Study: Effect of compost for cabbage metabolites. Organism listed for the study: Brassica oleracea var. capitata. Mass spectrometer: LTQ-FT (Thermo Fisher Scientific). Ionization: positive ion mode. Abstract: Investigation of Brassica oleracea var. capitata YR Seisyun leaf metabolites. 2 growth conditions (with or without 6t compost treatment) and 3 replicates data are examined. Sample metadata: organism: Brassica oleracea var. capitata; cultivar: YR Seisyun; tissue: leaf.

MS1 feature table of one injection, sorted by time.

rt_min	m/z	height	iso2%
17.10	246.122	5.1e4	-
17.13	670.184	2.3e5	-
17.13	857.248	1.8e5	-
17.16	653.158	7.7e5	9
17.16	1021.262	1.3e5	-
17.16	1118.245	7.1e4	-
17.16	1101.219	6.3e4	-
17.16	573.201	5.0e4	-
17.19	834.200	1.4e5	-
17.19	931.182	1.1e5	15
17.19	897.130	9.5e4	-
17.23	369.111	1.2e6	5
17.23	466.095	9.4e5	10
17.23	817.173	6.6e5	11
17.23	1101.696	2.6e5	23
17.23	449.068	2.5e5	8
17.23	369.107	2.1e5	32
17.23	914.156	2.0e5	15
17.23	369.102	1.9e5	-
17.23	817.130	1.0e5	-
17.23	817.156	1.0e5	-
17.23	1265.234	7.6e4	-
17.23	1057.342	6.0e4	-
17.27	466.080	8.1e4	-
17.27	466.088	6.8e4	-
17.33	483.121	1.8e5	-
17.40	236.184	5.2e4	-
17.55	235.180	2.5e5	-
17.55	566.207	1.8e5	-
17.67	540.612	5.2e4	-
17.74	434.201	4.9e4	-
18.14	235.180	2.8e5	-
18.24	386.050	1.9e5	-
18.27	236.184	5.5e4	-
18.35	339.107	3.4e5	-
18.35	339.104	7.2e4	-
18.35	339.100	5.4e4	-
18.38	355.102	8.0e4	-
18.47	318.156	5.2e5	-
18.47	318.153	1.0e5	-
